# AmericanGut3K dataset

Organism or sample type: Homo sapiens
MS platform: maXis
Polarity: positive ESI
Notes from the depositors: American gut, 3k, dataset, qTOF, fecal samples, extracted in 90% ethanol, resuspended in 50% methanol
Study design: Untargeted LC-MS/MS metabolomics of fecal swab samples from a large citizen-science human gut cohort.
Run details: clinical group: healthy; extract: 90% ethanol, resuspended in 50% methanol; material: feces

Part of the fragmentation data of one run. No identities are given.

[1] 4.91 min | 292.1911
292.1878 100
137.0595 74
290.2716 28
114.1238 13
247.1343 13
238.1211 11
183.0908 9
156.1376 8
177.0473 6
145.0244 5
235.1086 5
158.1477 5
196.0348 5
253.1191 5
214.0853 5
137.0937 4
254.9569 4
289.1883 4

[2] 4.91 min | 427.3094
171.1367 100
409.2809 14
172.1417 10
410.2831 6
411.2815 3
427.3089 3
387.2607 3
89.0595 3
268.0251 2
171.0079 2
198.1170 2
81.0691 2
173.1459 2
283.1702 2
395.1823 2
332.6923 1
131.0844 1
183.1142 1

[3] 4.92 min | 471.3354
171.1371 100
453.3047 16
172.1419 8
471.3344 6
454.3123 4
469.2019 4
89.0589 3
177.1105 3
133.0812 2
127.1104 1
409.2863 1
143.0327 1
81.0707 1
450.1553 1
455.3041 1
147.1148 1
409.1906 1
137.0962 1

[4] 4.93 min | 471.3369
171.1370 100
453.3046 19
172.1409 10
471.3358 5
454.3076 4
133.0847 3
89.0584 3
469.2094 2
147.1155 2
187.1538 1
303.2115 1
455.2993 1
347.2340 1
432.1674 1

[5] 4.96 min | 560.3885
171.1373 100
558.3857 43
541.3602 16
172.1409 15
89.0587 6
542.3600 6
133.0846 5
177.1106 3
419.2287 3
560.3859 2
558.3062 1
215.1675 1

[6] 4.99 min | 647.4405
171.1376 100
647.4420 19
629.4102 14
172.1394 12
89.0585 8
133.0825 6
630.4097 5
303.2166 4
507.2787 2
177.1109 2
634.2513 2
631.4162 2
463.2644 1
585.3834 1
134.0865 1
216.1673 1
173.1403 1
459.3318 1

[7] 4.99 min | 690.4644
690.4686 100
171.1374 94
172.1411 17
674.4434 15
673.4323 12
133.0851 9
221.1418 8
671.3008 5
453.3131 5
629.4287 5
360.1762 5
89.0609 5
355.1197 4
569.4069 4
660.6727 4
123.0390 3
393.2148 3
566.9070 3

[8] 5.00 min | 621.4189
621.4172 100
540.0050 39
245.9348 30
477.9924 18
475.9930 14
413.9767 13
558.0203 13
619.3538 12
331.9526 12
269.9373 11
289.9438 11
267.9390 10
393.9719 10
329.9568 9
455.9894 9
287.9467 8
290.9249 8
246.9195 8

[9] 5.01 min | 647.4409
171.1374 100
647.4422 26
629.4118 14
172.1409 12
133.0843 9
630.4097 5
89.0585 5
177.1123 5
303.2165 4
507.2852 3
325.1620 2
631.4188 2
265.1623 2
591.2429 2
127.1101 2
645.3718 2
344.1339 2
411.2620 1

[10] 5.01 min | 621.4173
621.4170 100
540.0022 25
393.9712 16
331.9507 16
558.0224 16
287.9460 14
477.9864 12
309.9539 11
245.9380 10
475.9960 10
247.9305 10
455.9828 8
329.9583 8
619.3571 8
269.9314 8
243.9411 7
290.9236 7
431.9145 7

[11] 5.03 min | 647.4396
171.1377 100
647.4449 16
172.1407 13
629.4117 5
133.0840 5
630.4186 4
89.0579 4
127.1112 3
507.2820 3
179.0711 2
493.2683 2
645.4145 2
215.1639 2
177.1055 2
134.0899 2
483.3004 2
631.4160 2
87.0521 2

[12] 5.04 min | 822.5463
171.1361 100
822.5482 84
133.0851 16
172.1408 14
431.3258 11
134.0878 10
470.1557 10
819.3734 10
89.0588 9
195.1024 9
121.0657 8
805.5123 8
792.2695 8
809.7031 8
155.0716 8
413.3074 8
507.3025 8
811.0074 8

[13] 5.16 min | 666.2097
666.2070 100
648.1995 58
650.2021 26
649.2020 24
513.1385 10
514.1401 9
454.1173 8
540.1354 7
576.1723 7
455.1152 7
651.2112 7
577.1651 7
337.2755 6
343.1292 6
526.1370 6
575.1687 6
411.2579 6
541.1561 6

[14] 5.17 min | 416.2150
119.0844 100
135.0795 18
120.0878 12
416.2173 4
281.1387 3
136.0825 3
129.0525 2
133.0625 2
107.0843 2
147.0639 2
91.0520 2

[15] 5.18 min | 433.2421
119.0846 100
135.0789 38
415.2126 36
120.0881 15
281.1386 13
416.2162 10
405.1645 6
147.0646 4
129.0524 4
136.0802 4
107.0837 4
423.1737 4
417.2250 3
415.3129 3
282.1465 3
424.1759 3
111.0450 2
397.3130 2

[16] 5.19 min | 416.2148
119.0848 100
135.0798 13
120.0880 11
147.0635 3
133.0637 3
416.2128 2
129.0550 2
107.0845 2
281.1354 1
121.0931 1

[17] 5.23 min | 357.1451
357.1454 100
355.2421 13
332.2005 12
349.2307 9
131.0859 9
314.1847 9
172.0090 8
91.0472 8
159.0043 8
313.1925 8
233.1581 7
119.0820 7
213.1562 6
259.2050 6
204.0941 6
277.9305 6
111.1100 5
155.1095 5

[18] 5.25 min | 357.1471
357.1485 100
147.0839 12
347.2153 8
261.1838 7
167.0506 7
283.1458 7
239.1774 7
319.2554 6
221.1360 6
121.1028 6
155.0809 6
219.1770 6
260.1148 6
295.2347 6
179.1381 5
260.2393 5
315.1733 5
225.1476 5

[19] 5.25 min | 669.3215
357.1474 100
411.2017 16
358.1569 11
669.3157 10
391.1538 10
667.3332 9
571.3443 8
105.0688 8
338.1607 8
371.0635 7
489.3373 7
667.2454 7
177.1077 7
253.0883 7
260.2130 7
481.2531 7
438.2029 7
612.7169 7

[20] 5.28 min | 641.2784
641.2781 100
639.2955 72
579.2841 23
157.1009 21
581.2681 21
199.1497 16
341.1729 16
143.0865 16
200.1512 15
528.9370 14
330.2006 13
461.2210 13
521.2219 13
401.1943 12
513.2908 11
259.1653 10
473.3397 10
131.0875 9

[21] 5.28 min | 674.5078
117.0911 100
674.5086 97
131.0680 52
357.1437 51
173.1163 29
429.2455 23
557.2976 22
659.4858 22
91.0555 21
359.1506 21
615.1119 20
323.1826 19
151.0358 19
464.2525 18
141.0744 18
651.6880 17
427.3372 16
654.2191 16

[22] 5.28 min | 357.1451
357.1465 100
314.1800 13
333.1933 5
91.0546 5
323.2553 5
137.1260 4
307.1843 4
121.0994 4
141.0984 4
332.1953 4
350.0337 4
123.0628 4
339.7755 4
131.0834 4
171.1125 4
187.1478 4
189.0170 3
159.0766 3

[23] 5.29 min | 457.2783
457.2723 100
131.0924 7
455.3064 7
412.1930 6
152.8193 6
455.2536 5
237.1548 5
240.1054 5
217.1537 5
393.2157 5
410.1795 5
414.2137 5
265.1850 4
193.0609 4
442.3055 4
114.0915 4
446.2057 4
236.2297 4

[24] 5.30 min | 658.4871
117.0893 100
175.1295 49
233.1760 36
291.2144 25
407.3008 20
595.2818 18
655.3312 17
655.4498 17
349.2620 16
367.2740 15
272.1512 13
655.3936 13
176.1346 13
299.1832 13
637.7247 12
655.2706 12
161.9145 11
263.0950 11

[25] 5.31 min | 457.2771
457.2764 100
455.3128 15
177.1117 13
210.1376 8
439.2711 8
183.1178 7
145.1057 7
173.0300 7
322.2985 6
337.1968 6
244.2144 6
423.1815 6
160.0878 6
185.0221 6
359.2125 6
389.1671 6
400.2772 5
177.0933 5

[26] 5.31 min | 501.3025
501.2999 100
498.2396 8
161.1284 6
187.1143 6
484.3097 5
499.2388 5
499.3355 4
492.2290 4
303.2272 4
111.1057 4
307.2185 4
132.0904 4
185.1336 4
499.3030 4
435.3159 4
173.0847 3
388.6625 3
433.1215 3

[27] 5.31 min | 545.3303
545.3293 100
487.3288 6
543.3862 4
303.2209 3
127.0537 3
543.3268 3
543.7380 3
233.1382 3
269.1586 3
133.0993 2
140.0373 2
369.1498 2
283.2026 2
275.1083 2
330.2691 2
102.0640 2
486.2659 2
148.0613 2

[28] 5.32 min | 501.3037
501.3067 100
498.2404 12
483.3222 11
427.2330 9
481.3453 8
454.2049 7
498.2734 7
301.2721 7
383.3268 6
247.1743 6
109.0628 6
138.0650 6
83.0875 5
445.1094 5
459.1813 5
135.1189 5
175.1086 5
482.2551 5

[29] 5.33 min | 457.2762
457.2806 100
455.3188 12
412.1933 10
353.9901 10
434.1235 9
187.1110 9
392.1549 8
309.1818 8
427.2191 8
266.1320 7
447.2042 7
288.9795 7
414.1575 7
242.1558 7
289.2001 6
189.0385 6
195.1326 6
357.1414 6

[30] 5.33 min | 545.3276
545.3297 100
487.3244 4
543.3538 4
488.3318 2
543.2808 2
191.1065 2
523.5560 2
499.7665 2
528.3259 2
469.1966 2
307.2044 2
349.2264 2
427.2538 2
390.2322 2
245.1599 2
119.0171 2
245.1817 2
247.2050 2

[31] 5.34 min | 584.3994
584.4002 100
453.6692 12
423.1750 12
254.2540 11
521.3630 11
522.3887 10
582.3066 10
178.0860 10
359.2846 10
524.3011 10
177.1123 9
487.2979 9
313.1798 9
155.0443 9
146.0913 8
492.3701 8
89.0587 8
509.3690 8

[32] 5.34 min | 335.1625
335.1609 100
103.0711 11
279.2636 11
231.1121 10
315.1690 10
315.2493 10
162.1154 10
319.1783 10
143.0838 9
191.1088 9
257.2107 9
289.1431 9
222.1110 9
261.0574 9
286.0993 9
151.0940 8
282.9084 8
231.0134 8

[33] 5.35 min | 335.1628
335.1615 100
292.0692 9
299.2615 9
188.0720 8
280.2427 6
195.0968 5
301.2189 5
95.0844 5
211.0414 5
203.1299 4
317.2121 4
197.1233 4
197.1886 4
319.9653 4
277.1730 4
319.3022 4
160.1232 4
330.6845 4

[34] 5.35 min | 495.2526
437.2174 100
95.0840 77
175.1492 75
235.1660 55
79.0534 48
493.2362 47
493.3068 47
471.1501 42
415.2316 37
166.0924 34
435.2447 34
479.3368 33
493.2668 32
442.3373 31
481.3316 31
377.1881 29
459.3470 29
87.0411 28

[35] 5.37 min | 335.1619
335.1619 100
113.0960 12
303.0583 12
257.1890 9
153.1223 9
317.2541 8
201.1667 7
289.0874 7
179.1773 7
247.1262 7
269.1953 7
103.0741 7
290.2748 6
127.0872 6
179.1377 5
263.1338 5
304.2453 5

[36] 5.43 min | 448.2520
448.2530 100
444.1411 26
419.1788 22
442.1846 18
426.1346 16
91.0555 13
258.9970 13
424.1853 12
117.0677 12
132.0080 12
420.1840 12
295.0176 10
277.0013 10
423.1360 10
442.0968 10
131.0868 10
383.0995 9
421.1812 9

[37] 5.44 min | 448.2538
448.2509 100
444.1499 47
419.1807 42
132.0098 21
437.1898 21
405.1683 21
420.1843 20
442.1892 19
133.1021 15
401.1635 15
116.0684 15
119.0838 15
403.9788 13
428.1875 12
383.1607 12
311.2525 11
77.0371 11
409.1535 11

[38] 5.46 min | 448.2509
448.2521 100
419.1749 59
444.1456 37
437.1893 36
132.0095 34
442.1836 33
402.2458 25
401.1707 22
383.0946 22
426.1461 21
369.2188 21
387.1437 21
258.9947 19
445.2758 19
93.0683 17
424.1811 16
428.1697 16
221.1244 15

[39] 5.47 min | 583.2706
583.2776 100
581.2968 56
521.2693 16
523.2534 15
463.2277 15
401.2274 14
524.2501 12
343.1845 12
580.3318 11
101.0569 11
201.1644 11
469.1733 10
520.8397 10
461.2266 10
133.0989 9
237.1328 9
453.1965 9
349.1082 8

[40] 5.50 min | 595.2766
595.2781 100
89.0579 19
475.2270 19
283.1698 14
178.0969 13
539.5432 12
536.2509 11
179.1456 11
514.7231 11
537.2995 10
382.0290 10
548.8100 10
204.0624 9
415.2049 9
535.2499 9
593.3901 9
397.1857 9
167.1067 9

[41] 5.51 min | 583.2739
583.2774 100
581.2959 98
521.2761 23
523.2561 15
524.2513 9
404.2075 9
155.0102 8
463.2321 8
159.1181 8
87.0432 7
171.1352 7
183.0916 7
261.1819 6
173.1345 6
145.0981 6
522.2787 6
101.0861 6
179.1164 5

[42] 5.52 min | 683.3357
357.1474 100
371.1606 58
681.3161 38
358.1437 18
372.1767 15
89.0591 15
424.9323 14
117.0979 13
678.7411 12
463.2790 12
372.1598 12
291.1136 11
455.1145 11
289.1071 10
532.3979 10
233.1528 10
167.1147 9
283.1889 9

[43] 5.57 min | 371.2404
371.2403 100
369.2426 19
147.0796 10
173.0966 3
121.0633 2
135.0786 2
148.0842 2
171.0797 2
346.2032 2
159.0779 1
121.0959 1
240.2285 1
145.0989 1
119.0784 1
181.1222 1
158.0770 1
149.1311 1
160.1219 1

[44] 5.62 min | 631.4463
199.1687 100
631.4457 15
200.1725 11
613.4210 11
133.0845 6
89.0586 5
614.4195 5
177.1111 3
201.1722 2
615.4341 2
155.1451 1
131.0690 1
243.1965 1

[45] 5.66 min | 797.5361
371.2552 100
795.4174 64
121.0637 55
267.1741 50
427.2876 40
219.1736 24
409.2797 24
372.2612 23
147.0790 21
173.0962 13
147.1179 12
428.2873 12
410.2664 10
715.5142 9
373.2685 9
335.2377 9
268.1735 9
489.1687 8

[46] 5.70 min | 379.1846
379.1882 100
305.2954 12
262.1404 11
144.9625 9
133.0992 8
209.1955 8
293.9325 8
163.1149 8
341.2040 8
351.2053 8
155.0661 7
258.9941 7
239.1101 7
377.2552 7
324.2807 6
359.2538 6
363.3097 6
209.0647 6

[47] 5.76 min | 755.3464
755.3528 100
753.3673 88
752.3802 31
635.3088 20
695.3199 19
751.3827 19
393.2348 15
753.4976 14
141.0712 14
456.2336 13
515.2619 12
185.1371 11
753.4623 11
205.1241 11
693.3449 11
636.3272 10
697.3373 10
195.1288 10

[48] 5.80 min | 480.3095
371.2572 100
480.3126 88
147.1187 25
157.0972 23
207.1751 19
383.3352 17
110.0593 17
372.2708 17
353.2456 16
433.1900 14
462.2706 14
307.2455 14
326.2533 13
149.0991 12
477.3148 12
150.1244 12
219.1312 11
238.1573 11

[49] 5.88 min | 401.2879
296.2945 100
401.2871 80
297.2984 25
399.3586 12
298.3008 3
239.2384 1

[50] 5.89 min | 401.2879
296.2948 100
401.2874 92
297.2976 25
399.3576 14
298.2992 4

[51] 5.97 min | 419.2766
419.2739 100
177.1623 10
179.0370 6
218.9897 4
416.1779 4
283.2155 4
75.0245 3
158.0951 3
265.1257 3
225.1763 3
399.3334 3
415.1826 3
363.3293 3
417.3306 3
416.8556 3
178.1640 3
185.1361 3
401.3429 3

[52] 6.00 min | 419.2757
419.2776 100
401.3399 11
177.1614 7
415.1768 7
80.0542 4
312.8317 4
385.2610 4
277.0048 3
143.0577 3
173.1322 3
221.1565 3
401.2783 3
181.1012 3
157.0914 3
417.7372 3
151.0750 3
167.0327 3
273.1838 3

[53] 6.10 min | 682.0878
133.0853 100
89.0583 83
682.0830 81
680.4359 65
680.1011 63
177.1081 37
679.4471 34
291.2290 32
85.0996 31
678.7798 28
247.2067 25
678.9455 21
330.7364 21
675.0906 18
243.1505 18
146.0956 17
265.1634 17
451.2300 17

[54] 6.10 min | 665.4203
133.0844 100
89.0587 74
177.1083 62
665.4202 41
291.2277 37
221.1362 36
247.2038 33
243.1500 23
660.0854 22
661.4068 21
662.4024 21
175.0954 20
407.2055 20
663.4070 20
662.0786 20
124.0783 19
165.0881 19
168.1053 19

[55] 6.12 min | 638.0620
89.0588 100
133.0848 99
177.1109 97
638.0606 87
636.0681 63
636.4040 52
247.2046 36
166.0909 31
85.0990 30
144.0753 29
451.2290 29
121.0624 27
87.0420 26
146.0932 22
276.1580 21
124.0803 21
155.0980 21
188.1020 21

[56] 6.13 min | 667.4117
667.4107 100
133.0845 99
665.7586 79
665.4258 69
89.0588 56
177.1117 53
291.2311 43
85.0995 36
221.1394 28
659.7350 20
407.2038 18
124.0792 18
495.2576 18
247.2003 18
87.0415 17
265.1643 16
254.1402 16
188.1031 16

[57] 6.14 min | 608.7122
133.0840 100
89.0584 76
608.7075 62
177.1118 62
291.2298 46
607.0560 45
221.1375 29
247.2052 29
606.7234 27
85.0997 27
121.0639 23
166.0882 23
601.0458 23
188.1031 22
603.0300 22
131.0688 22
210.1149 22
333.2144 21

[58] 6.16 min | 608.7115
133.0848 100
89.0584 99
177.1113 68
608.7079 59
606.7182 52
607.0539 40
221.1371 36
291.2285 33
254.1422 30
247.2042 29
188.1050 26
87.0422 26
166.0882 25
85.0996 24
210.1140 21
124.0806 21
451.2284 20
407.2028 20

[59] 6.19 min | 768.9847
768.9853 100
766.5089 63
767.0095 47
133.0848 27
89.0586 18
177.1128 17
291.2295 12
247.2046 12
221.1378 9
760.4749 9
757.9963 7
227.2002 6
87.0421 6
121.0629 6
760.9695 6
758.4952 5
265.1643 5
165.0893 5

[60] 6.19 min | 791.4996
791.5013 100
227.2001 99
789.0229 68
788.5205 65
89.0589 51
133.0847 48
789.5275 45
177.1107 25
247.2064 24
291.2302 16
228.2023 15
221.1382 13
165.0912 11
335.2563 10
87.0427 10
121.0638 9
773.5204 9
782.9937 8

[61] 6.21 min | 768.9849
768.9853 100
766.5081 75
133.0851 59
767.0087 52
227.1994 41
89.0582 37
177.1123 26
247.2065 19
291.2294 18
221.1388 12
265.1649 11
757.9958 10
760.4655 8
121.0640 8
131.0687 7
758.4935 7
760.9719 7
87.0425 7

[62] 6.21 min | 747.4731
227.2001 100
747.4736 43
744.9956 27
89.0584 25
744.4948 24
133.0849 24
177.1115 18
228.2030 13
247.2050 12
745.4910 11
291.2294 9
221.1391 7
729.4938 6
121.0640 6
735.9832 6
265.1643 5
165.0899 5
738.9653 5

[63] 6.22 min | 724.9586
724.9584 100
227.1999 68
133.0850 45
722.4830 45
722.9843 39
89.0588 34
177.1119 20
291.2321 19
723.4437 17
713.9685 14
721.4330 12
121.0634 12
247.2061 12
87.0427 10
221.1381 10
716.4467 9
716.9477 9
714.4638 8

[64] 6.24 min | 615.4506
227.2003 100
615.4514 16
228.2038 13
597.4213 13
133.0852 8
89.0588 8
177.1118 6
598.4266 4
612.4136 2
221.1375 2
291.2313 2
121.0650 2
85.1010 2
599.4302 2
247.2036 1
229.2076 1
612.9156 1
603.9048 1

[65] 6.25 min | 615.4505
227.2004 100
615.4505 21
597.4211 18
228.2034 14
133.0853 9
89.0587 7
598.4228 6
177.1117 5
221.1389 3
612.4155 2
606.3839 2
599.4221 2
199.1259 2
265.1653 1
603.9004 1
291.2299 1
359.2780 1
419.2234 1

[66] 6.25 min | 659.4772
227.2002 100
659.4759 18
228.2037 14
641.4477 11
133.0849 10
89.0586 8
177.1118 4
642.4492 4
656.4426 3
221.1378 2
656.9461 2
463.2520 2
650.4067 2
265.1620 1
229.2068 1
291.2318 1
247.2046 1
657.4464 1

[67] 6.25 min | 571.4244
227.2000 100
553.3940 16
228.2034 14
571.4247 9
133.0847 5
554.3989 5
89.0586 4
177.1128 3
229.2057 2
221.1357 1
359.2796 1

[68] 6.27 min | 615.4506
227.2001 100
615.4504 22
597.4203 20
228.2040 14
133.0852 7
598.4249 7
89.0588 6
177.1115 4
221.1381 2
612.4141 2
229.2054 2
606.3782 2
599.4276 2
359.2783 2
612.9139 1
603.9080 1
265.1655 1

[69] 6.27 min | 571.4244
227.2003 100
553.3941 17
228.2038 16
571.4252 11
89.0588 5
133.0846 5
554.3998 5
177.1106 3
221.1367 1
229.2068 1
359.2769 1
555.4001 1

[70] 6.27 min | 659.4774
227.2000 100
659.4772 15
228.2029 14
641.4476 9
133.0848 8
89.0584 7
177.1110 6
656.4432 3
642.4457 2
229.2063 2
247.2057 1
656.9348 1
463.2521 1
221.1362 1
85.0999 1
291.2300 1

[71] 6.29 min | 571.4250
227.1999 100
553.3940 16
228.2035 15
571.4233 10
133.0849 7
89.0587 6
554.3992 5
177.1113 2
229.2072 2
555.3997 1
221.1391 1
375.1984 1

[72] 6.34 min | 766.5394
766.5316 100
133.0838 27
247.2048 16
291.2296 14
397.2727 12
749.4993 11
89.0579 11
177.1113 9
221.1396 8
763.4535 7
121.0641 7
763.5120 7
338.2474 5
764.4962 5
292.2384 5
750.5016 4
235.1341 4
200.1051 4

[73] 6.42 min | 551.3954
89.0584 100
133.0851 82
545.3629 46
177.1116 42
542.8862 42
543.3892 30
545.8634 27
461.2689 23
210.1153 17
373.2324 15
85.0982 15
221.1398 15
433.2564 14
493.2760 13
188.1030 13
276.1562 13
333.1895 12
546.3616 11

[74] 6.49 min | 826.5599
826.5598 100
822.6091 6
823.6086 2
133.0852 1
